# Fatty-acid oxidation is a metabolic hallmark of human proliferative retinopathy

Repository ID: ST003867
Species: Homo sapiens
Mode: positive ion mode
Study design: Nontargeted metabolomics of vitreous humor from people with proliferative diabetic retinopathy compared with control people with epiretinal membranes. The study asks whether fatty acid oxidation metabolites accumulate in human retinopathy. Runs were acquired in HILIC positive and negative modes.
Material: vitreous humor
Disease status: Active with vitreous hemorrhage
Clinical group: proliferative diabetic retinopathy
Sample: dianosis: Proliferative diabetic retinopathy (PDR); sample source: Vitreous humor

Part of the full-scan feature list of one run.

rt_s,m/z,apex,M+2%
781,125.986,1.3e6,-
781,141.000,1.1e6,-
781,84.960,3.9e5,-
783,214.084,1.4e5,-
785,141.959,1.5e6,-
785,125.986,1.3e6,-
790,214.084,1.5e5,-
791,214.095,1.4e5,-
793,141.959,1.5e6,-
793,217.107,7.2e5,-
795,141.959,1.5e6,-
799,173.081,1.1e5,-
802,125.986,1.1e6,-
805,141.959,1.5e6,-
806,217.107,8.0e5,-
806,149.023,7.2e5,-
806,128.951,2.6e5,-
806,173.081,1.0e5,-
808,74.097,1.3e5,-
809,125.986,1.2e6,-
809,141.000,1.1e6,-
812,195.102,2.1e5,-
812,173.081,9.5e4,-
814,129.102,9.3e4,-
819,217.107,7.3e5,-
819,214.084,1.3e5,-
821,141.000,1.1e6,-
821,100.076,4.2e5,-
821,173.081,1.0e5,-
823,214.084,1.5e5,-
824,217.107,7.3e5,-
827,125.986,1.2e6,-
829,141.000,1.1e6,-
829,114.091,7.0e5,-
829,100.076,4.1e5,-
831,84.960,3.8e5,-
832,125.986,1.2e6,-
832,118.065,7.1e5,-
834,214.084,1.4e5,-
838,214.085,1.1e5,-
842,125.986,1.2e6,-
846,149.023,7.0e5,-
846,173.081,1.0e5,-
847,113.964,3.9e5,-
854,173.081,9.8e4,-
854,217.107,7.6e5,-
854,214.084,1.4e5,-
855,149.023,6.6e5,-
855,84.960,3.3e5,-
859,141.000,1.1e6,-
860,217.107,7.1e5,-
862,173.081,9.9e4,-
863,214.084,1.3e5,-
868,214.084,1.5e5,-
869,125.986,1.2e6,-
870,217.107,6.8e5,-
870,100.076,4.1e5,-
871,214.084,1.4e5,-
874,173.081,9.4e4,-
875,217.107,7.6e5,-
878,173.081,9.4e4,-
881,113.964,4.3e5,-
881,125.986,1.2e6,-
885,84.960,3.5e5,-
886,214.093,4.0e5,-
886,214.084,2.0e5,-
888,141.000,1.1e6,-
890,113.964,4.0e5,-
892,125.986,1.2e6,-
892,217.107,7.9e5,-
892,113.964,4.2e5,-
892,173.081,1.0e5,-
892,195.123,2.0e5,-
898,100.076,4.3e5,-
900,217.107,7.6e5,-
901,125.986,1.2e6,-
901,141.000,1.2e6,-
902,113.964,4.1e5,-
902,84.960,3.5e5,-
903,214.084,1.4e5,-
910,217.107,6.6e5,-
912,214.084,1.2e5,-
912,217.107,6.4e5,-
914,214.084,1.3e5,-
915,217.107,7.1e5,-
916,125.986,1.2e6,-
916,173.081,9.6e4,-
918,217.107,6.5e5,-
920,141.000,1.1e6,-
921,217.107,7.2e5,-
921,159.969,4.1e5,-
921,214.084,1.4e5,-
921,214.084,1.4e5,-
923,141.000,1.1e6,-
924,125.986,1.2e6,-
925,149.023,7.0e5,-
925,173.081,9.6e4,-
929,141.000,1.1e6,-
932,113.964,4.4e5,-
934,149.023,7.5e5,-
